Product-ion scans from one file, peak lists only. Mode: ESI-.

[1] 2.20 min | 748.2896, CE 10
545.209(6) 748.288(999)

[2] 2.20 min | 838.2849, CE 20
60.992(56) 88.987(999)

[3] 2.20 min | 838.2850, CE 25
60.992(74) 88.987(999)

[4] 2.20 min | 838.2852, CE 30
60.992(106) 88.987(999)

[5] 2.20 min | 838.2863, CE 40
60.993(163) 88.988(999)

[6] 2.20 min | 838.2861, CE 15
60.993(44) 88.988(999)

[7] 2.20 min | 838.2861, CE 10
60.993(35) 88.988(999)

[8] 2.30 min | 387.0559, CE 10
311.039(150) 319.067(345) 341.049(999) 387.055(266)

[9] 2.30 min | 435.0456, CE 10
96.959(20) 435.045(999)

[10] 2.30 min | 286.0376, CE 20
84.045(26) 89.007(21) 115.010(84) 115.955(32) 116.017(190) 133.020(55) 153.067(58) 171.041(21)
171.077(59) 177.010(999) 218.049(160) 218.997(399) 244.998(159) 268.094(23)

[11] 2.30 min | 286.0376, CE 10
116.017(107) 177.010(316) 218.049(870) 218.997(479) 244.998(999) 268.095(26) 286.037(181)

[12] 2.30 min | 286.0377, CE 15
84.045(21) 115.010(42) 115.955(32) 116.018(228) 133.020(52) 153.067(64) 171.077(49) 177.010(999)
218.049(614) 218.997(619) 244.998(660) 268.094(44) 286.037(25)

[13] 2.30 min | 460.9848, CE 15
218.997(999) 220.000(40) 460.983(271)

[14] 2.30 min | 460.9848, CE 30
80.965(27) 139.040(22) 218.997(999) 220.000(31)

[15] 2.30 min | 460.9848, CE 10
218.997(574) 220.000(49) 420.000(20) 420.046(12) 460.983(999)

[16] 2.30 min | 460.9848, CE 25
218.997(999) 220.000(30)

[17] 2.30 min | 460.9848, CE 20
218.997(999) 220.000(30) 460.983(42)

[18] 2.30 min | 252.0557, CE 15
124.007(371) 252.055(999)

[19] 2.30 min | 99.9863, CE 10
72.993(7) 99.986(999)

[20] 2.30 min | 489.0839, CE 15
218.049(67) 218.997(999) 219.053(39) 341.049(23)

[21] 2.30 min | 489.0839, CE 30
139.040(20) 147.066(38) 177.010(48) 218.997(999) 341.050(22)

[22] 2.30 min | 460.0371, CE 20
218.997(999) 418.997(76)

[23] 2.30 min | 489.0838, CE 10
218.049(68) 218.997(999) 219.053(38)

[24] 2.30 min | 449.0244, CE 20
96.959(77) 351.056(999) 352.060(106) 403.968(25)

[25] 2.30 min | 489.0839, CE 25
147.066(25) 177.010(43) 218.049(22) 218.997(999) 341.049(28)

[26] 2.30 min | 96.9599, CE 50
78.959(63) 79.957(999) 96.960(407)

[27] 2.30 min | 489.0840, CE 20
177.010(31) 218.049(44) 218.997(999) 219.053(27) 341.049(33)

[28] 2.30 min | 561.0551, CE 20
218.997(999) 319.067(23)

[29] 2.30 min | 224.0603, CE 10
178.051(11) 224.060(999)

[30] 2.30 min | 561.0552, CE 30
218.997(999)

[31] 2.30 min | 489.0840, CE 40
79.957(60) 80.965(127) 124.017(30) 139.040(169) 147.066(34) 177.010(35) 218.997(999)

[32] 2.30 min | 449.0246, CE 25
96.959(99) 173.985(21) 175.024(69) 351.056(999) 352.060(104) 403.967(30)

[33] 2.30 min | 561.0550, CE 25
218.997(999)

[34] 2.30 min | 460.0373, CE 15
218.049(27) 218.997(999) 219.053(25) 418.996(176) 419.048(39)

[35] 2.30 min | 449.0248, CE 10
96.959(36) 351.057(999) 352.060(95) 403.968(38) 449.026(41)

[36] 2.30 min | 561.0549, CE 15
218.997(999) 319.067(25) 561.054(107)

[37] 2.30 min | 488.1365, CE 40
63.962(81) 70.996(38) 73.983(37) 74.007(46) 79.957(64) 80.965(118) 84.045(109) 89.007(27)
115.010(345) 116.018(369) 117.973(53) 124.017(24) 133.020(54) 139.040(152) 177.010(999) 218.049(44)
218.997(979) 227.957(25)

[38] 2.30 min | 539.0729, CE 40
79.957(61) 80.965(126) 113.024(33) 124.016(49) 139.040(172) 153.067(44) 218.997(999) 311.039(31)

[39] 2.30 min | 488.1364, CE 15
116.017(95) 177.010(161) 218.049(999) 218.997(535)

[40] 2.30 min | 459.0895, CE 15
116.018(112) 177.010(320) 184.005(80) 215.104(34) 215.995(111) 218.049(818) 218.997(886) 220.976(26)
247.967(237) 377.010(131) 418.049(999) 418.996(190) 459.088(71)

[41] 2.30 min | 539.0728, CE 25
153.067(24) 197.057(20) 218.997(999) 319.067(46) 320.071(34) 341.049(21)

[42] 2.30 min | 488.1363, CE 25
84.045(33) 115.010(50) 116.017(341) 133.020(50) 177.010(999) 218.049(679) 218.997(867)

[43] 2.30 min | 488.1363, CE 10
116.017(45) 177.010(57) 218.049(999) 218.997(443) 488.135(51)

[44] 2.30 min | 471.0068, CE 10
96.959(65) 351.056(424) 352.059(37) 373.038(999) 374.042(105) 471.006(760)

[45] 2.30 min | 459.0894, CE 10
116.017(42) 177.010(70) 218.049(642) 218.997(597) 247.967(24) 377.009(31) 418.049(999) 418.997(138)
459.088(549)

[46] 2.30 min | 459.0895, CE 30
63.962(36) 79.957(21) 80.965(25) 84.045(28) 115.010(111) 116.017(171) 133.020(33) 139.040(25)
140.015(46) 177.010(655) 184.005(387) 215.104(35) 215.995(513) 218.049(102) 218.997(999) 220.976(25)
220.992(22) 247.967(257)

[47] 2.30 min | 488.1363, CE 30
84.045(46) 89.007(23) 115.010(87) 116.017(304) 133.020(57) 177.010(999) 218.049(258) 218.997(747)

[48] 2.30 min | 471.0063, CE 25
87.007(29) 96.959(94) 175.023(45) 313.017(36) 351.056(835) 352.059(69) 373.038(999) 374.042(107)

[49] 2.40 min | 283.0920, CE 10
215.104(999) 253.083(26) 283.093(178)

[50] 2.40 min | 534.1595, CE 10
290.088(15) 319.067(9) 534.158(999)

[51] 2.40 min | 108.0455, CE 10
107.038(14) 108.022(8) 108.045(999)

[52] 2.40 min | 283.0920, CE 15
215.104(999) 253.083(37)

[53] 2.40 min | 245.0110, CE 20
75.009(53) 85.029(36) 177.023(999)

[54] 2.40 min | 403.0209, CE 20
142.966(71) 174.956(27) 196.977(57) 210.993(40) 216.967(26) 238.988(33) 253.003(67) 258.977(54)
319.067(66) 327.004(280) 345.014(21) 357.014(87) 373.009(999) 403.020(156)

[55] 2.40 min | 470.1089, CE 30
96.959(43) 166.017(999) 167.021(33) 175.024(21) 351.056(97) 373.038(103)

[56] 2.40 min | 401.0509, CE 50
96.959(999)

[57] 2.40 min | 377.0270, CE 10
319.067(62) 341.049(679) 359.103(70) 377.026(999)

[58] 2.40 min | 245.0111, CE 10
177.023(999) 245.011(113)

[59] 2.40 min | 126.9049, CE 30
126.905(999)

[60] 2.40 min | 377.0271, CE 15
311.039(32) 319.067(252) 341.049(999) 359.103(48) 377.026(332)

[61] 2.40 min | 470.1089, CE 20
96.959(34) 166.017(999) 167.021(29) 351.056(113) 373.038(152)

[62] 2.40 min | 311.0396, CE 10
174.956(18) 242.944(11) 311.039(999)

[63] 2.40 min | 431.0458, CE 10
88.988(78) 215.104(30) 311.039(131) 319.067(49) 341.049(427) 363.056(11) 431.045(999)

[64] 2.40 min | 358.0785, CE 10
96.960(11) 113.024(5) 164.035(7) 166.017(9) 182.046(10) 199.965(6) 286.916(17) 358.078(999)

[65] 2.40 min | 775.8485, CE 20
126.904(999)

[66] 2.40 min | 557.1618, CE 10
215.104(200) 319.067(320) 341.049(337) 557.160(999)

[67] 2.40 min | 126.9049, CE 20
126.031(9) 126.905(999)

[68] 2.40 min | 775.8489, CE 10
126.905(999)

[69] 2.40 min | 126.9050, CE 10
126.031(26) 126.905(999) 127.015(11)

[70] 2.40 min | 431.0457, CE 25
60.993(23) 85.029(20) 88.988(359) 113.024(102) 143.035(34) 175.025(37) 193.035(39) 215.104(48)
218.997(23) 255.088(21) 311.039(999) 319.067(196) 341.050(293)

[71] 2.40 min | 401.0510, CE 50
96.959(999)

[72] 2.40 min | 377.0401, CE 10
96.959(999) 208.976(41) 279.072(65) 377.036(36)

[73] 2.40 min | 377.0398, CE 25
96.959(999) 166.017(65) 208.975(46) 279.072(43)

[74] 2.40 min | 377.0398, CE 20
96.959(999) 166.017(51) 208.975(54) 279.072(54)

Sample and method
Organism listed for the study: Homo sapiens
Title: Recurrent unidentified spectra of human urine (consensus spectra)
